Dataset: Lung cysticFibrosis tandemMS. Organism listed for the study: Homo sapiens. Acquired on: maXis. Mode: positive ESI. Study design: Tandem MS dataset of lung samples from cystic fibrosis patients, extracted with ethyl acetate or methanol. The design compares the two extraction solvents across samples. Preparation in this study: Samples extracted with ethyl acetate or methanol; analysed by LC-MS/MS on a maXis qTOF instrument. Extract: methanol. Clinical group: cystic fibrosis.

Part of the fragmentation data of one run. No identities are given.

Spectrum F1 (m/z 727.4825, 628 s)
ProductMz = 146.9840 184.0745 361.2714 362.2757 364.2645 420.2888 485.2924 560.5024 724.5269 725.5309
Abundance = 0.44 0.45 1.00 0.35 0.67 0.55 0.42 0.36 0.98 0.40

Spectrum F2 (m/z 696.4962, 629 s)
ProductMz = 302.2121 421.8932 487.7411 488.8709 560.4999 561.5034 663.5266 683.5385 693.4787 694.4291
Abundance = 0.09 0.09 0.10 0.10 1.00 0.71 0.09 0.09 0.10 0.10

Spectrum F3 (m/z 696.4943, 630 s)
ProductMz = 201.1093 226.9451 232.0938 431.9557 559.2599 560.5005 561.5025 605.5780 632.6390 694.4711
Abundance = 0.07 0.11 0.07 0.10 0.07 1.00 0.41 0.08 0.08 0.10

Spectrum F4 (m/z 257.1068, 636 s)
ProductMz = 133.0896 158.1709 164.8300 167.0853 168.0820 184.8459 189.0828 195.1393 224.1167 239.1482
Abundance = 0.76 0.80 1.00 0.66 0.85 0.69 0.66 0.76 0.89 0.80

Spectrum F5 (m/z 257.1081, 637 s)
ProductMz = 109.8657 115.1558 120.9878 188.9254 198.0599 210.2332 213.0116 252.2854 254.1564 255.1108
Abundance = 0.73 0.70 0.92 0.79 0.67 0.65 0.76 0.81 1.00 0.83

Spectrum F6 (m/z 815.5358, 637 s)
ProductMz = 184.0737 201.0756 226.9537 274.1516 430.9203 546.8433 735.4516 811.5746 813.6238 813.7072
Abundance = 1.00 0.10 0.17 0.09 0.10 0.10 0.10 0.10 0.09 0.12

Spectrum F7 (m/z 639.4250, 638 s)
ProductMz = 280.7559 346.0898 370.2625 515.8501 520.4965 569.3196 570.3661 635.3912 637.3864 637.4662
Abundance = 0.44 0.43 0.55 0.48 0.43 0.63 0.41 0.45 1.00 0.80

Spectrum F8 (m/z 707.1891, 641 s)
ProductMz = 124.9986 133.0844 184.0748 226.0383 226.9523 304.9776 362.9160 371.1086 405.9215 705.3723
Abundance = 0.49 0.41 1.00 0.42 0.57 0.43 0.56 0.65 0.44 0.48

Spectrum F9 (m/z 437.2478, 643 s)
ProductMz = 129.9853 142.0665 199.1670 214.2557 275.0478 300.9745 315.1505 394.8432 406.3265 435.2183
Abundance = 0.58 0.53 0.76 0.54 0.56 0.65 0.78 0.78 0.59 1.00

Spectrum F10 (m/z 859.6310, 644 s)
ProductMz = 315.1598 441.2974 442.3000 443.3013 444.3021 483.3322
Abundance = 0.02 1.00 0.32 0.11 0.02 0.02

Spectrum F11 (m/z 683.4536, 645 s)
ProductMz = 122.0953 130.9967 250.8840 333.1516 362.9221 419.2163 482.3119 551.0049 613.3485 661.4622
Abundance = 0.74 0.94 0.67 0.70 0.73 0.74 1.00 0.71 0.93 0.70

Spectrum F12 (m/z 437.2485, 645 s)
ProductMz = 241.0189 285.0992 300.9886 301.1647 332.9882 364.1435 392.3412 421.3616 429.7874 435.3401
Abundance = 0.95 0.90 0.85 0.82 0.78 0.92 1.00 0.93 0.90 0.85

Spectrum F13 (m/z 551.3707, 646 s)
ProductMz = 111.0680 112.0514 200.9541 291.2425 311.1902 340.2006 355.7382 430.3693 481.2645 540.5016
Abundance = 0.67 0.66 0.67 0.71 0.77 0.68 0.73 0.94 1.00 0.72

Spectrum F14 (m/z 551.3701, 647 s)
ProductMz = 226.9569 229.0460 241.1522 262.1314 462.8047 481.2664 507.4356 521.0646 547.9281 549.3505
Abundance = 0.31 0.30 0.30 0.33 0.38 1.00 0.29 0.37 0.30 0.29

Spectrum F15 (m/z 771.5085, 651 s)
ProductMz = 158.9684 167.9820 184.0723 189.0784 226.9518 337.2785 430.9177 441.2939 566.8943 645.5388
Abundance = 0.45 0.29 0.77 0.28 1.00 0.43 0.40 0.39 0.29 0.32

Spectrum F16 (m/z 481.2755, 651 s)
ProductMz = 166.0863 228.2724 236.2278 254.1434 266.9620 286.9532 415.2501 441.2948 442.2968 479.2439
Abundance = 0.25 0.15 0.17 0.15 0.16 0.15 0.15 1.00 0.29 0.15

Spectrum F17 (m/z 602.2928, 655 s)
ProductMz = 158.9724 160.9729 176.9182 197.9786 362.9564 416.2563 437.2561 462.8683 469.9250 600.2758
Abundance = 0.08 0.06 0.06 0.06 0.06 0.06 0.06 0.06 0.07 1.00

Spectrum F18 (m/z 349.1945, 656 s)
ProductMz = 127.1478 169.1205 170.0584 238.1185 268.3293 281.9010 343.0543 346.1537 347.1278 347.1708
Abundance = 0.55 0.43 0.42 0.42 0.41 0.45 0.44 0.45 0.54 1.00

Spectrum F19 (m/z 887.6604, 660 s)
ProductMz = 216.9218 430.9119 455.3068 456.3112 471.2882 498.9108 754.5324 755.5505 815.4953 885.5609
Abundance = 0.12 0.12 1.00 0.31 0.12 0.09 0.13 0.16 0.11 0.11

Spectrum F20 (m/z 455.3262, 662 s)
ProductMz = 181.0491 241.2355 287.0682 289.0874 315.1535 390.3858 419.2451 421.2194 453.2750 453.7914
Abundance = 0.72 0.61 0.61 0.65 0.78 0.63 0.67 0.64 1.00 0.72

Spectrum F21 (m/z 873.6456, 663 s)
ProductMz = 184.0716 226.9502 265.9582 441.2990 442.2988 455.3137 456.3147 746.4833 804.5513 805.5643
Abundance = 0.17 0.27 0.36 0.89 0.37 1.00 0.44 0.19 0.28 0.20

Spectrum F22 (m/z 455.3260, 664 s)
ProductMz = 123.1156 301.1691 341.8144 389.1649 409.2413 419.2503 429.9373 442.3348 453.2285 453.2866
Abundance = 0.76 0.74 0.78 0.68 0.71 0.92 0.79 0.71 1.00 0.96

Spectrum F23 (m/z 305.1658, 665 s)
ProductMz = 128.9512 147.9458 172.1144 255.0551 275.0432 277.0353 302.9081 303.1095 303.1390
Abundance = 0.27 0.25 0.34 0.25 0.31 0.26 0.23 1.00 0.46

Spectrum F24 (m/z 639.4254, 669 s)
ProductMz = 226.9501 345.1983 416.4227 441.2965 553.3008 631.0685 636.1163 637.1805 637.3907 637.4809
Abundance = 0.98 0.61 0.62 0.60 0.60 0.58 0.96 0.66 1.00 0.75

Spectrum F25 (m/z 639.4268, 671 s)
ProductMz = 200.0977 207.1492 226.9454 255.2261 259.1184 283.2625 569.3149 570.3098 636.6517 637.3915
Abundance = 0.62 0.34 1.00 0.33 0.36 0.59 0.43 0.44 0.36 0.71

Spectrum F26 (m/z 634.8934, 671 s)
ProductMz = 133.0862 158.9609 165.0164 185.0974 226.9506 262.2470 268.2975 362.9317 430.9139 567.8932
Abundance = 0.36 0.69 0.25 0.23 0.66 0.21 0.30 1.00 0.45 0.24

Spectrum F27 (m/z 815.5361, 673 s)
ProductMz = 95.0441 158.9644 184.0717 226.9555 456.3308 472.8905 571.4878 811.6133 812.6067 813.4951
Abundance = 0.29 0.29 1.00 0.30 0.30 0.29 0.29 0.43 0.29 0.38

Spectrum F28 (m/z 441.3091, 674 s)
ProductMz = 130.9877 173.0770 351.1975 371.1753 373.2353 393.3116 437.2521 438.2394 439.2405 439.3311
Abundance = 0.41 0.36 0.43 0.33 0.38 0.38 0.36 1.00 0.36 0.36

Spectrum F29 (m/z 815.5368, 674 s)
ProductMz = 146.9864 184.0730 226.9545 243.9373 291.2222 336.9208 611.1328 673.8795 679.4612 786.0035
Abundance = 0.37 0.76 1.00 0.38 0.34 0.36 0.37 0.33 0.38 0.36

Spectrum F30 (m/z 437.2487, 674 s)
ProductMz = 121.1038 184.0812 197.9759 236.9900 247.7554 269.1740 338.2623 392.2155 434.2495 435.3073
Abundance = 0.71 0.58 0.62 0.63 0.63 0.58 1.00 0.71 0.64 0.61

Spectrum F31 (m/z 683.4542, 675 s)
ProductMz = 108.0839 265.9656 410.8519 617.7269 619.5208 651.8843 663.4146 678.4837 680.9617 681.4134
Abundance = 0.69 0.76 0.62 0.54 0.82 0.64 0.64 0.98 0.54 1.00

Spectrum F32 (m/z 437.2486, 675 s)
ProductMz = 252.8801 262.1508 265.9656 290.2117 346.2161 363.0973 371.2284 410.1949 435.1585 435.2182
Abundance = 0.95 1.00 0.83 0.78 0.71 0.75 0.90 0.98 0.76 0.78

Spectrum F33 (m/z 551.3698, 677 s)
ProductMz = 245.8923 417.1494 465.2397 476.3054 481.2591 482.2710 502.7978 503.2371 519.4571 549.4788
Abundance = 0.55 0.52 1.00 0.56 0.95 0.70 0.58 0.53 0.53 0.58

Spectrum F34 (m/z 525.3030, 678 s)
ProductMz = 240.0649 438.2830 441.1793 455.2752 457.3193 459.9268 513.6593 521.8619 522.5922 523.3064
Abundance = 0.65 0.62 0.63 0.67 0.69 0.71 0.73 0.74 1.00 0.99

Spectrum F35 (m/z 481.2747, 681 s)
ProductMz = 155.0663 158.9601 226.9522 347.2904 352.8029 353.1917 439.2767 441.2937 474.3070 478.2958
Abundance = 0.97 0.56 0.69 0.57 0.71 0.65 0.68 1.00 0.77 0.79

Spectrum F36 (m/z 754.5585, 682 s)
ProductMz = 146.9813 184.0739 227.1990 549.4834 550.4830 552.5054 683.4380 695.4761 752.5389 752.5811
Abundance = 1.00 0.63 0.39 0.42 0.30 0.27 0.24 0.30 0.28 0.48

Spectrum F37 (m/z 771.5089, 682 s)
ProductMz = 158.9638 226.9509 362.9272 430.9135 498.9010 500.9085 566.8977 707.4462 756.5392 767.5671
Abundance = 0.29 1.00 0.22 0.43 0.37 0.24 0.45 0.21 0.22 0.26

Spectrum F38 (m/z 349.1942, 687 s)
ProductMz = 103.0376 107.9641 109.8930 148.0015 214.9589 296.2315 346.3200 347.1326 347.1703 347.2715
Abundance = 0.28 0.27 0.26 0.37 0.34 0.38 0.34 1.00 0.52 0.39

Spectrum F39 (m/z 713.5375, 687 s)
ProductMz = 109.1061 158.9628 161.0162 226.9499 300.9930 481.2609 508.9459 709.5714 710.4938 711.4296
Abundance = 0.24 0.46 0.22 0.26 0.22 0.25 0.37 0.25 0.24 1.00

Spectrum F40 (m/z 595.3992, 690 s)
ProductMz = 158.9663 159.1154 174.0856 226.9519 231.1732 525.2838 526.2310 592.3490 592.4991 593.3674
Abundance = 0.44 0.44 0.45 0.60 0.41 1.00 0.43 0.40 0.43 0.58

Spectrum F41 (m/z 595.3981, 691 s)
ProductMz = 155.0659 226.9517 259.8521 316.1509 456.8337 511.8043 525.2843 526.2921 536.9824 563.3363
Abundance = 0.40 0.51 0.41 0.35 0.44 0.36 1.00 0.65 0.41 0.45

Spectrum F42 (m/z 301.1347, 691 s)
ProductMz = 97.1307 157.0891 203.9005 220.2671 254.1115 257.2513 266.0785 283.1842 299.2239 299.3719
Abundance = 0.69 0.77 0.87 0.86 0.73 0.81 1.00 0.97 0.89 0.59

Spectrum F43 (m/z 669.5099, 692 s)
ProductMz = 167.0928 226.9512 265.9616 283.2667 311.2952 362.9256 501.3088 605.4108 667.3997 667.7806
Abundance = 0.32 0.40 0.46 0.31 0.43 0.32 0.33 0.32 1.00 0.32

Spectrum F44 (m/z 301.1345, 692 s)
ProductMz = 127.1454 184.1134 232.9795 279.0681 298.1719 298.3368 299.1876 299.2619
Abundance = 0.88 0.71 0.88 0.83 0.66 0.62 0.98 1.00

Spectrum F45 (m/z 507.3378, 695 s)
ProductMz = 231.1282 232.1364 265.9613 286.7278 293.1711 300.9636 381.1896 437.2354 438.2463 440.2445
Abundance = 0.76 0.74 0.99 0.66 0.71 0.70 0.97 1.00 0.71 0.71

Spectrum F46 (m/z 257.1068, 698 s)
ProductMz = 129.9403 152.0635 168.0866 174.1351 194.8283 212.9594 239.1497 255.1216 255.1502 255.1831
Abundance = 0.44 0.39 1.00 0.51 0.43 0.44 0.49 0.44 0.50 0.46

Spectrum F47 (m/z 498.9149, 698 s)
ProductMz = 158.9648 226.9513 272.3234 275.1079 294.9394 362.9248 404.7331 438.2932 458.9437 497.2778
Abundance = 0.18 1.00 0.07 0.07 0.09 0.12 0.09 0.09 0.11 0.09

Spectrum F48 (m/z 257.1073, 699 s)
ProductMz = 115.9576 135.0928 151.0981 156.0834 189.0866 207.0461 216.2407 234.1562 239.1698 255.1180
Abundance = 0.85 0.69 0.72 0.65 0.71 1.00 0.67 0.54 0.67 0.79

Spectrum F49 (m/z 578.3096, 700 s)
ProductMz = 109.0622 157.0991 195.1002 226.9428 256.9644 278.2777 379.9760 449.2812 575.3829 576.3779
Abundance = 0.31 0.36 0.31 0.49 0.35 0.34 0.34 0.36 1.00 0.66

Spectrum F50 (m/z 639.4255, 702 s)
ProductMz = 226.9498 227.9538 264.2693 553.2876 569.3113 603.8650 617.4188 618.6170 636.6378 637.3892
Abundance = 1.00 0.77 0.76 0.56 0.68 0.55 0.64 0.63 0.56 0.69

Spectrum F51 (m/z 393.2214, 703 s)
ProductMz = 120.9833 151.9528 176.9737 200.0469 226.9547 265.9617 291.3204 362.9827 372.8161 391.1898
Abundance = 0.69 0.64 0.64 0.73 0.67 0.62 0.66 0.65 0.64 1.00

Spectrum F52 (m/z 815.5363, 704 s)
ProductMz = 96.9347 217.2013 226.9521 310.9128 385.1317 430.9058 633.1539 754.8488 812.6221 813.5139
Abundance = 0.46 0.48 1.00 0.54 0.45 0.54 0.48 0.46 0.46 0.49

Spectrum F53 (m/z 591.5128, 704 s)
ProductMz = 173.0772 264.2651 525.2910 573.3906 576.5749 577.5857 588.5320 589.4147 589.5388 591.5063
Abundance = 0.46 1.00 0.50 0.54 0.85 0.40 0.52 0.64 0.53 0.77

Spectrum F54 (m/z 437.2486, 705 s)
ProductMz = 141.1694 218.9219 293.0684 339.8703 357.3383 362.1910 373.2043 413.2498 435.1576 435.2134
Abundance = 0.53 0.50 0.52 0.52 0.57 0.58 0.49 0.57 0.63 1.00

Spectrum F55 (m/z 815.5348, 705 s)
ProductMz = 158.9598 184.0712 191.1824 200.9501 226.9501 265.9581 270.9749 281.0125 431.2363 813.5013
Abundance = 0.53 1.00 0.35 0.44 0.97 0.60 0.35 0.36 0.36 0.46

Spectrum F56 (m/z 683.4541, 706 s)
ProductMz = 274.2207 330.2423 457.2911 613.3398 616.5627 617.5827 637.6730 645.1300 681.4431 681.5286
Abundance = 0.38 0.35 0.40 0.88 1.00 0.41 0.36 0.38 0.43 0.35

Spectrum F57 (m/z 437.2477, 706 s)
ProductMz = 144.0728 197.9759 227.2008 269.1119 315.1440 320.8772 321.8579 397.8779 418.2559 435.2254
Abundance = 0.98 0.94 0.83 1.00 0.89 0.83 0.90 0.79 0.86 0.89

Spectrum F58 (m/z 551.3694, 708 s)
ProductMz = 250.2508 264.2701 265.2747 268.2740 349.9275 481.2605 516.5118 534.5284 535.5357 549.3385
Abundance = 0.36 1.00 0.31 0.21 0.23 0.58 0.21 0.43 0.40 0.22

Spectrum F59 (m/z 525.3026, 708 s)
ProductMz = 270.1411 333.2210 403.1536 441.1732 443.1964 455.3067 458.9435 515.8550 522.3425 523.2783
Abundance = 0.51 0.50 0.48 0.53 0.49 0.66 0.85 0.57 0.50 1.00

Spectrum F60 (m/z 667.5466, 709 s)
ProductMz = 110.0951 226.9503 362.9205 395.0537 430.9086 432.9738 500.3036 550.7576 665.5092 665.5966
Abundance = 0.36 0.78 1.00 0.38 0.46 0.38 0.39 0.37 0.66 0.42

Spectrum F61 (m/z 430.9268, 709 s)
ProductMz = 158.9644 166.0942 203.1403 226.9524 227.9496 289.0874 428.2963 429.2793 429.3177 429.3698
Abundance = 0.23 0.09 0.09 1.00 0.09 0.09 0.11 0.28 0.35 0.10

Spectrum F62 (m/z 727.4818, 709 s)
ProductMz = 146.9816 158.9654 184.0755 226.9518 362.9264 658.6146 658.7234 685.4362 723.5123 725.4655
Abundance = 0.77 0.48 1.00 0.70 0.56 0.90 0.52 0.52 0.74 0.57

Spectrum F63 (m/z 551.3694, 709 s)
ProductMz = 264.2644 265.2790 265.9738 266.2789 282.2760 465.2453 467.1975 481.2586 517.3245 534.5214
Abundance = 0.54 0.27 0.27 0.28 0.34 0.27 0.37 1.00 0.27 0.92

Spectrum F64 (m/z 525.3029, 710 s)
ProductMz = 156.9821 240.0966 320.2327 324.2862 355.3184 377.7537 426.2072 483.3530 523.2799 523.3621
Abundance = 0.46 0.41 0.51 0.44 0.61 0.61 0.41 0.43 1.00 0.43

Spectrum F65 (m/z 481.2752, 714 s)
ProductMz = 270.9759 276.1666 281.9377 372.1874 372.3947 397.1249 418.2973 425.1569 441.2937 479.2485
Abundance = 0.60 0.62 0.51 0.46 0.47 0.54 0.63 0.67 1.00 0.47

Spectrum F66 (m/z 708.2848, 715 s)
ProductMz = 415.1091 651.2036 652.2050 653.2030 667.2370 668.2393 669.2338 670.2360 671.2179 685.2495
Abundance = 0.08 0.24 0.12 0.18 1.00 0.52 0.49 0.10 0.09 0.10

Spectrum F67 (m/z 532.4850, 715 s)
ProductMz = 136.8862 155.0314 226.9506 259.0801 260.0192 260.9343 430.9185 529.3135 529.8156 530.8094
Abundance = 0.63 0.56 0.83 0.59 0.57 0.52 0.54 1.00 0.55 0.59

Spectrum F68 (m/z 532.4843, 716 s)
ProductMz = 186.1384 220.1730 226.9491 245.0705 305.1798 347.1196 363.1613 364.1629 529.3182 529.8167
Abundance = 0.49 0.50 1.00 0.56 0.53 0.58 0.50 0.50 0.90 0.60

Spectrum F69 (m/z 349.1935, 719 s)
ProductMz = 120.0791 139.0735 280.9092 283.1209 307.9978 311.1306 322.6793 327.3635 346.1568 347.1345
Abundance = 0.78 0.72 0.57 0.60 0.68 0.68 0.56 0.62 0.54 1.00

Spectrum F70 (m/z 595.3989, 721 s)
ProductMz = 129.9923 159.0829 235.1315 264.2743 287.1455 314.1488 457.7336 525.2869 526.2312 593.3694
Abundance = 0.85 0.93 0.88 0.85 0.81 0.93 0.94 1.00 0.84 0.93

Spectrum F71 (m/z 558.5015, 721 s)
ProductMz = 129.9906 216.9193 218.9190 226.9519 319.1333 422.8784 446.8347 476.8532 551.7865 556.3103
Abundance = 0.54 0.88 0.61 0.60 0.51 0.53 0.54 0.52 0.67 1.00

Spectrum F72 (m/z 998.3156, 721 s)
ProductMz = 223.0623 299.0617 300.0607 341.0186 355.0700 356.0693 359.0292 361.0329 371.1048 445.1185
Abundance = 0.29 0.32 0.51 0.42 1.00 0.30 0.41 0.27 0.29 0.29

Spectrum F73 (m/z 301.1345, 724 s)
ProductMz = 113.0580 165.8144 171.1051 239.1444 275.0707 283.1672 292.1696 298.3467 299.2213 299.3647
Abundance = 0.77 1.00 0.94 0.67 0.94 0.98 0.77 0.90 0.94 0.73

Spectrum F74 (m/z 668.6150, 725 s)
ProductMz = 111.1161 211.1714 226.9492 313.2253 346.2744 359.2134 430.9166 498.9088 602.8242 661.4824
Abundance = 0.21 0.23 1.00 0.25 0.22 0.22 0.29 0.26 0.23 0.21

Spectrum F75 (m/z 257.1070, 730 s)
ProductMz = 129.9900 154.8284 171.1003 187.1221 189.0840 199.1373 239.1577 255.1531 255.1881 255.2135
Abundance = 0.72 0.90 0.75 0.72 0.93 0.81 0.94 0.72 1.00 0.74

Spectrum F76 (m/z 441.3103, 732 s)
ProductMz = 171.0688 199.1334 238.0813 238.9046 240.9138 317.0855 438.2240 438.2630 439.2335 439.2664
Abundance = 0.38 0.39 0.37 0.39 0.36 0.36 0.53 0.36 1.00 0.46

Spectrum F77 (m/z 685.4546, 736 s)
ProductMz = 129.9856 147.0661 149.0438 342.0271 359.0349 367.1456 440.9651 681.5251 683.4316 683.5255
Abundance = 0.12 0.10 0.14 0.13 0.12 0.10 0.12 0.11 1.00 0.12

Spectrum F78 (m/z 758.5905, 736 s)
ProductMz = 102.0021 184.0731 185.0771 186.0797 226.9611 484.9464 754.5331 755.5502 755.6467 756.5583
Abundance = 0.12 1.00 0.17 0.17 0.12 0.11 0.14 0.28 0.16 0.18

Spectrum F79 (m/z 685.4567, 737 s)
ProductMz = 147.0708 226.9534 341.0166 356.0799 429.0829 430.0872 681.4407 682.5954 683.4327 683.5183
Abundance = 0.07 0.11 0.09 0.10 0.17 0.13 0.09 0.07 1.00 0.11

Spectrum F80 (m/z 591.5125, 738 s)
ProductMz = 188.0896 219.1380 226.9492 411.4444 447.2597 455.3277 469.4792 588.4552 589.3984 589.5878
Abundance = 0.81 0.69 0.74 0.97 0.79 0.71 0.72 1.00 0.83 0.71

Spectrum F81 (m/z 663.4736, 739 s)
ProductMz = 383.1312 439.2025 440.2088 495.2638 496.2703 497.2752 551.3199 552.3271 607.3873 608.3904
Abundance = 0.14 0.82 0.11 1.00 0.44 0.15 0.22 0.11 0.38 0.26

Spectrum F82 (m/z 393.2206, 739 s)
ProductMz = 151.0248 158.9645 195.1225 226.9729 271.1358 327.1979 352.3355 377.2895 391.2158 391.2839
Abundance = 0.76 0.90 0.75 0.82 0.91 0.82 0.84 0.87 1.00 0.91

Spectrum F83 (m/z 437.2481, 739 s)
ProductMz = 150.0265 227.9660 310.3100 333.0101 344.1862 368.1485 409.2639 419.2328 434.1458 435.2108
Abundance = 0.46 0.46 0.41 0.48 0.47 0.47 0.52 0.47 0.50 1.00

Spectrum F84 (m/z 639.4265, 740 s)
ProductMz = 139.0711 216.9170 224.8437 255.2387 429.1648 437.2476 560.3138 569.3130 634.4162 637.3184
Abundance = 0.51 0.43 0.44 0.54 0.45 0.54 0.47 1.00 0.47 0.51

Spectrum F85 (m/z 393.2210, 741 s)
ProductMz = 129.9831 170.9596 235.1313 241.1363 244.3070 319.2717 378.2251 388.6928 391.2071 391.2830
Abundance = 0.75 0.79 0.93 0.81 0.94 0.81 0.78 1.00 0.72 0.85

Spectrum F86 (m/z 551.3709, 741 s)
ProductMz = 156.9919 174.9390 186.0866 215.0895 266.9588 425.2215 481.2580 482.2578 483.9473 549.3720
Abundance = 0.27 0.25 0.26 0.34 0.22 0.24 1.00 0.37 0.24 0.24

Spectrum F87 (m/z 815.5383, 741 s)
ProductMz = 150.1275 159.1881 270.9883 300.9886 463.2490 811.7104 812.7770 813.4682 813.5197 813.6496
Abundance = 0.81 0.54 0.54 0.62 0.68 0.56 1.00 0.61 0.50 0.52

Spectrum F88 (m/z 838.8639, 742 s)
ProductMz = 173.0795 175.1260 226.9525 255.9482 362.9189 430.9210 566.8911 634.8779 702.8641 771.4824
Abundance = 0.38 0.11 1.00 0.10 0.10 0.14 0.16 0.11 0.29 0.22

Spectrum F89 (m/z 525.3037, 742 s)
ProductMz = 129.9906 255.9259 270.3077 294.9379 419.2532 518.3291 518.8093 522.5878 523.2524 523.6013
Abundance = 0.40 0.33 0.30 0.34 0.30 0.32 0.30 1.00 0.51 0.35

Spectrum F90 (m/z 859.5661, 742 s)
ProductMz = 133.0862 201.0726 226.9510 267.0467 281.0059 371.0936 409.1150 566.8865 856.5679 856.7980
Abundance = 0.42 0.88 1.00 0.41 0.39 0.42 0.41 0.52 0.48 0.65

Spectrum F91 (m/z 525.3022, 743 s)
ProductMz = 174.0799 216.9216 299.2210 313.1554 354.1006 403.6690 430.9436 442.1792 455.3094 523.2953
Abundance = 0.42 0.41 0.38 0.41 0.43 0.43 0.36 0.36 0.53 1.00

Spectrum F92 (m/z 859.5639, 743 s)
ProductMz = 226.9535 261.9284 294.9422 404.9198 417.3005 719.8726 830.0943 857.2064 857.6290 857.6987
Abundance = 1.00 0.32 0.37 0.45 0.42 0.32 0.40 0.39 0.36 0.41

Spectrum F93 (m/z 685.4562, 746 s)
ProductMz = 112.0514 143.0335 341.0247 416.2076 514.9918 617.5083 618.5166 644.3569 683.4335 683.6013
Abundance = 0.08 0.08 0.08 0.08 0.08 0.20 0.09 0.09 1.00 0.16

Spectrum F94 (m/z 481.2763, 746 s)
ProductMz = 127.1455 132.0920 141.1293 246.7512 441.2976 441.3843 446.2965 474.2933 475.2296 479.2494
Abundance = 0.41 0.43 0.45 0.41 1.00 0.63 0.46 0.45 0.40 0.43

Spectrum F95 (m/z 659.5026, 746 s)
ProductMz = 203.0806 226.9521 301.1441 491.3767 591.4943 592.4973 592.9642 655.6295 657.3593 657.5074
Abundance = 0.12 0.13 0.10 0.10 1.00 0.47 0.10 0.10 0.26 0.17

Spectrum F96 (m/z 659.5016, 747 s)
ProductMz = 470.0701 591.4921 592.4971 593.5082 655.6143 655.6888 656.3804 657.3692 657.5157 657.5842
Abundance = 0.13 1.00 0.54 0.18 0.15 0.15 0.13 0.66 0.14 0.16

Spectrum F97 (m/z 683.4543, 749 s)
ProductMz = 257.0945 369.3523 546.4861 572.8447 613.3409 614.3408 617.5128 618.5255 619.5055 665.7220
Abundance = 0.43 0.30 0.63 0.34 0.53 0.33 1.00 0.75 0.32 0.33

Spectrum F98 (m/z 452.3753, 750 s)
ProductMz = 138.9798 149.0244 216.9203 263.0954 324.3365 382.3077 393.2181 417.2763 449.7332 450.2059
Abundance = 0.73 0.68 0.66 0.80 0.62 0.66 0.77 0.88 1.00 0.70
